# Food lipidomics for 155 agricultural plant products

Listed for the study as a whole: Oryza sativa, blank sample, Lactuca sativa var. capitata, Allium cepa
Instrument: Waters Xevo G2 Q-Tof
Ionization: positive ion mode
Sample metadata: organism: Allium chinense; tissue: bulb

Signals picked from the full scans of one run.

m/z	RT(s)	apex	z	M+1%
576.512	295	3.4e2	-	-
1236.869	295	3.4e2	-	-
183.151	295	3.1e2	-	-
171.150	295	7.5e2	-	-
688.498	295	6.5e2	-	-
1190.753	296	6.8e2	-	-
167.035	296	5.9e2	-	-
717.521	296	5.0e2	-	-
614.186	296	6.4e2	-	-
111.090	296	3.0e2	-	-
188.957	296	8.4e2	-	-
801.607	296	7.2e2	-	-
695.457	296	5.1e2	-	-
548.470	296	4.9e2	-	-
691.507	297	9.5e2	-	-
846.630	297	4.1e2	-	-
129.104	297	3.8e2	-	-
427.382	297	3.5e2	-	-
431.379	297	2.8e2	-	-
762.586	298	7.7e2	-	-
118.087	298	4.0e2	-	-
167.038	298	3.9e2	-	-
789.620	298	9.7e2	-	-
814.647	298	3.9e2	-	-
720.469	298	3.8e2	-	-
139.126	298	5.6e2	-	-
715.506	299	8.5e2	-	-
128.107	299	3.7e2	-	-
790.626	299	3.7e2	-	-
427.373	299	5.8e2	-	-
717.520	299	4.9e2	-	-
155.120	299	4.4e2	-	-
799.641	299	4.1e2	-	-
812.599	299	4.2e2	1	65
392.288	299	6.6e2	-	-
820.636	299	6.3e2	-	-
866.575	299	5.7e2	-	-
718.536	300	5.1e2	-	-
167.035	300	7.2e2	-	-
812.617	300	5.5e2	-	-
814.619	300	5.0e2	-	-
799.595	300	4.7e2	-	-
846.614	300	4.0e2	-	-
188.959	300	9.7e2	-	-
866.597	300	7.8e2	-	-
692.522	301	5.4e2	-	-
845.641	301	5.3e2	-	-
151.125	301	3.0e2	-	-
691.513	302	7.4e2	-	-
830.669	302	7.3e2	1	55
810.584	302	6.4e2	-	-
692.531	302	6.3e2	-	-
279.160	302	4.5e2	-	-
685.436	302	7.1e2	-	-
171.150	302	6.7e2	-	-
682.507	302	5.3e2	-	-
695.510	302	4.7e2	-	-
702.414	302	4.3e2	-	-
125.110	302	3.1e2	-	-
773.530	303	6.5e2	1	69
773.564	303	4.8e2	-	-
796.567	304	1.0e3	1	55
736.511	304	9.9e2	1	39
639.574	304	9.6e2	-	-
577.517	304	7.1e2	-	-
811.584	304	6.3e2	-	-
787.587	304	6.1e2	-	-
666.455	304	5.7e2	-	-
666.595	304	4.5e2	-	-
774.599	304	4.4e2	-	-
666.559	304	4.1e2	-	-
719.455	304	3.3e2	-	-
1343.951	305	8.6e2	-	-
772.581	305	5.1e2	-	-
1209.002	306	7.1e2	1	51
667.560	306	5.7e2	-	-
617.511	306	4.3e2	-	-
681.574	307	5.0e2	-	-
598.548	308	3.6e2	-	-
638.537	308	5.5e2	-	-
183.151	308	3.7e2	-	-
785.597	309	7.1e2	-	-
610.622	309	5.8e2	-	-
678.559	309	4.4e2	-	-
620.532	309	4.3e2	-	-
712.698	309	3.3e2	-	-
623.599	310	7.3e2	-	-
279.165	310	5.2e2	-	-
587.534	310	4.5e2	-	-
339.285	310	3.4e2	-	-
815.620	311	6.9e2	-	-
658.467	311	2.9e2	-	-
664.588	311	9.4e2	-	-
697.477	311	6.7e2	-	-
188.952	311	2.9e2	-	-
677.581	311	5.5e2	-	-
279.157	311	5.0e2	-	-
870.611	311	3.7e2	-	-
716.527	312	8.3e2	-	-
301.220	312	5.9e2	-	-
814.634	312	9.6e2	-	-
717.518	312	8.6e2	-	-
692.521	312	6.8e2	-	-
679.607	312	6.7e2	-	-
114.090	312	5.1e2	-	-
427.387	312	4.0e2	-	-
844.600	312	8.3e2	-	-
170.136	312	7.3e2	-	-
171.154	312	4.7e2	-	-
655.608	312	4.6e2	-	-
114.093	312	3.9e2	-	-
209.081	312	3.0e2	-	-
167.036	312	2.9e2	-	-
714.588	313	6.1e2	-	-
840.643	313	4.0e2	-	-
657.487	313	3.0e2	-	-
602.521	313	6.7e2	-	-
816.634	313	4.4e2	-	-
814.624	313	9.4e2	-	-
219.174	313	3.7e2	-	-
183.146	313	3.2e2	-	-
886.555	313	7.0e2	-	-
279.094	313	3.0e2	-	-
859.626	314	9.8e2	-	-
787.584	314	4.0e2	-	-
155.120	314	3.3e2	-	-
880.602	314	3.2e2	-	-
338.334	314	3.1e2	-	-
881.603	314	2.9e2	-	-
139.125	314	3.6e2	-	-
692.528	314	8.0e2	-	-
149.020	314	6.1e2	-	-
718.523	314	5.5e2	-	-
677.576	314	3.4e2	-	-
871.575	314	3.4e2	-	-
752.638	314	3.0e2	-	-
673.460	314	2.9e2	-	-
789.620	315	4.2e2	-	-
301.212	315	4.1e2	-	-
676.538	315	3.2e2	-	-
846.620	315	3.1e2	-	-
846.687	315	8.5e2	-	-
895.534	315	4.1e2	-	-
892.541	315	7.7e2	-	-
844.583	315	5.6e2	-	-
279.162	315	3.6e2	-	-
693.534	315	3.1e2	-	-
815.634	316	6.5e2	-	-
676.588	316	5.2e2	-	-
845.601	316	3.1e2	-	-
142.123	316	2.8e2	-	-
761.584	316	8.5e2	-	-
601.528	316	3.8e2	-	-
169.135	316	9.7e2	-	-
715.494	316	4.6e2	-	-
847.691	316	3.5e2	-	-
171.154	316	5.1e2	-	-
118.088	316	3.5e2	-	-
167.033	317	3.3e2	-	-
788.621	317	7.9e2	-	-
624.542	317	5.0e2	-	-
625.557	317	4.3e2	-	-
692.523	317	7.0e2	-	-
209.154	317	3.5e2	-	-
682.635	318	7.3e2	-	-
787.598	318	6.9e2	-	-
125.107	318	6.9e2	-	-
761.570	318	4.0e2	-	-
149.023	318	8.5e2	-	-
719.470	318	5.0e2	-	-
695.450	318	3.4e2	-	-
716.525	318	6.1e2	-	-
129.103	318	4.0e2	-	-
673.495	318	3.3e2	-	-
693.527	318	3.0e2	-	-
183.152	318	7.6e2	-	-
1023.690	318	5.3e2	-	-
650.567	319	3.4e2	-	-
586.535	319	6.0e2	-	-
1019.751	319	3.6e2	-	-
625.571	319	3.4e2	-	-
652.585	319	2.9e2	-	-
1024.701	319	3.9e2	-	-
301.213	319	3.2e2	-	-
719.433	319	3.2e2	-	-
624.547	320	6.5e2	-	-
847.639	320	6.3e2	-	-
789.633	320	5.3e2	-	-
812.620	320	3.2e2	-	-
846.617	320	4.7e2	-	-
209.084	320	3.5e2	-	-
814.613	320	5.0e2	-	-
1018.734	320	5.0e2	1	70
392.282	320	4.2e2	-	-
783.580	320	8.7e2	-	-
167.036	320	5.6e2	-	-
872.649	321	6.0e2	-	-
171.148	321	5.6e2	-	-
788.605	321	5.5e2	-	-
199.167	321	3.1e2	-	-
576.489	321	6.3e2	-	-
815.625	321	3.9e2	-	-
427.386	321	3.9e2	-	-
139.125	321	3.2e2	-	-
207.162	321	5.2e2	-	-
813.641	321	3.8e2	-	-
815.639	321	2.9e2	-	-
338.339	321	2.9e2	-	-
577.504	322	4.6e2	-	-
695.456	322	3.6e2	-	-
118.089	322	3.4e2	-	-
688.194	322	8.8e2	-	-
656.609	322	7.1e2	-	-
715.511	322	5.3e2	-	-
151.125	322	3.6e2	-	-
279.169	322	4.0e2	-	-
215.019	322	3.6e2	-	-
1196.815	322	5.8e2	1	103
125.107	322	4.4e2	-	-
139.123	322	4.2e2	-	-
719.455	323	4.4e2	1	29
129.106	323	4.2e2	-	-
789.627	323	3.3e2	-	-
716.517	323	7.9e2	-	-
664.618	323	3.8e2	-	-
313.279	323	3.5e2	-	-
786.585	323	7.6e2	-	-
111.094	323	7.0e2	-	-
761.601	323	5.3e2	-	-
392.287	323	4.6e2	-	-
655.606	323	4.6e2	-	-
575.509	323	3.8e2	-	-
682.594	323	5.1e2	-	-
626.582	324	5.5e2	-	-
633.498	324	5.2e2	-	-
576.507	324	9.5e2	-	-
717.506	324	4.6e2	-	-
858.620	324	4.6e2	-	-
338.336	324	4.1e2	-	-
641.584	324	4.0e2	-	-
114.094	324	4.0e2	-	-
188.961	324	8.6e2	-	-
427.375	324	6.8e2	-	-
692.523	324	5.6e2	-	-
715.524	324	4.4e2	-	-
874.654	324	3.3e2	-	-
427.356	324	3.2e2	-	-
595.532	325	8.9e2	-	-
339.291	325	6.3e2	-	-
656.621	325	5.5e2	-	-
596.525	325	5.0e2	-	-
844.614	325	3.6e2	1	86
171.132	325	3.0e2	-	-
627.578	325	2.9e2	-	-
640.589	325	8.9e2	-	-
895.605	325	5.7e2	-	-
575.494	325	3.2e2	-	-
634.491	325	3.2e2	-	-
697.468	325	4.3e2	-	-
653.573	325	5.4e2	-	-
874.640	326	6.6e2	-	-
633.476	326	5.0e2	-	-
313.270	326	4.7e2	-	-
156.139	326	4.2e2	-	-
128.110	326	3.9e2	-	-
187.127	326	3.5e2	-	-
682.587	326	3.4e2	-	-
783.563	326	9.0e2	-	-
785.591	326	5.3e2	-	-
814.631	326	3.8e2	-	-
171.146	327	9.6e2	-	-
761.585	327	6.4e2	-	-
848.658	327	5.8e2	-	-
279.158	327	4.8e2	-	-
125.112	327	4.0e2	-	-
894.613	327	7.3e2	-	-
668.629	327	6.9e2	-	-
858.629	327	4.3e2	-	-
301.218	327	3.8e2	-	-
716.518	327	8.0e2	-	-
696.656	327	6.5e2	-	-
427.375	327	9.8e2	-	-
617.519	327	5.8e2	-	-
895.595	327	5.5e2	-	-
814.614	327	4.7e2	-	-
169.136	328	8.0e2	-	-
827.669	328	6.1e2	-	-
167.034	328	4.8e2	-	-
757.629	328	3.1e2	-	-
128.108	328	2.8e2	-	-
695.474	328	5.9e2	-	-
691.516	328	4.9e2	-	-
171.149	328	5.5e2	-	-
111.096	329	6.4e2	-	-
668.621	329	4.2e2	-	-
155.117	329	2.8e2	-	-
874.616	329	7.4e2	-	-
718.536	329	3.6e2	-	-
690.519	329	9.0e2	-	-
692.528	329	5.3e2	-	-
1003.752	329	5.0e2	-	-
786.579	329	4.0e2	-	-
827.654	329	3.8e2	-	-
1019.783	329	3.0e2	-	-
279.165	329	3.0e2	-	-
566.559	329	3.0e2	-	-
787.614	329	3.0e2	-	-
689.530	330	3.0e2	-	-
874.649	330	6.8e2	-	-
132.101	330	5.7e2	-	-
844.627	330	3.2e2	-	-
207.156	330	3.2e2	-	-
646.561	330	3.5e2	-	-
801.606	330	8.9e2	-	-
338.346	330	5.2e2	-	-
695.463	330	5.0e2	-	-
643.530	330	4.9e2	-	-
128.109	330	4.5e2	-	-
139.126	330	3.7e2	-	-
697.490	330	3.2e2	-	-
714.503	331	9.8e2	1	38
1002.743	331	4.8e2	-	-
183.147	331	4.3e2	-	-
816.646	331	7.7e2	-	-
576.514	331	4.5e2	-	-
716.535	331	7.9e2	-	-
802.617	331	4.7e2	-	-
167.039	331	3.9e2	-	-
673.469	331	3.3e2	-	-
783.569	331	1.0e3	-	-
858.699	331	8.1e2	-	-
666.601	331	4.0e2	-	-
823.608	331	3.1e2	-	-
151.124	332	3.8e2	-	-
171.153	332	6.9e2	-	-
880.683	332	6.4e2	-	-
645.533	332	3.0e2	-	-
714.520	332	9.5e2	-	-
645.548	332	6.3e2	-	-
301.218	332	5.3e2	-	-
895.600	332	3.6e2	-	-
114.093	332	3.2e2	-	-
697.474	332	4.7e2	-	-
785.595	333	9.0e2	-	-
691.512	333	6.9e2	-	-
823.580	333	3.6e2	-	-
279.168	333	3.4e2	-	-
114.096	333	3.1e2	-	-
680.621	333	6.7e2	-	-
575.500	333	6.3e2	-	-
874.637	333	5.6e2	-	-
715.520	333	4.1e2	-	-
643.517	333	7.0e2	-	-
692.524	333	5.9e2	-	-
895.623	333	3.9e2	-	-
874.625	334	9.0e2	-	-
111.093	334	7.1e2	-	-
786.589	334	5.3e2	-	-
679.597	334	4.6e2	-	-
158.155	334	3.4e2	-	-
708.605	334	3.1e2	-	-
826.628	334	5.4e2	-	-
680.601	334	4.3e2	-	-
338.343	334	3.3e2	-	-
603.540	334	2.8e2	-	-
785.579	335	6.1e2	-	-
786.596	335	7.2e2	-	-
688.478	335	4.8e2	-	-
170.131	335	1.0e3	-	-
714.501	335	9.4e2	-	-
169.138	335	6.6e2	-	-
816.634	335	4.5e2	-	-
643.526	335	4.4e2	-	-
885.553	335	3.2e2	-	-
664.584	335	2.9e2	-	-
149.027	336	8.5e2	-	-
678.640	336	4.1e2	-	-
673.461	336	3.5e2	-	-
171.139	336	3.1e2	-	-
698.671	336	6.2e2	-	-
301.218	336	3.7e2	-	-
690.492	336	8.4e2	-	-
183.150	336	3.2e2	-	-
860.645	337	5.4e2	-	-
427.379	337	5.1e2	-	-
699.688	337	3.4e2	-	-
692.511	337	6.3e2	-	-
678.655	337	6.2e2	-	-
207.160	337	4.2e2	-	-
595.602	337	4.0e2	-	-
894.610	337	3.3e2	-	-
717.516	337	3.2e2	-	-
714.513	338	8.0e2	-	-
691.501	338	7.7e2	-	-
652.666	338	7.6e2	1	31
871.570	338	6.2e2	-	-
662.601	338	5.8e2	-	-
830.683	338	4.3e2	-	-
790.653	338	5.9e2	-	-
786.598	338	4.6e2	-	-
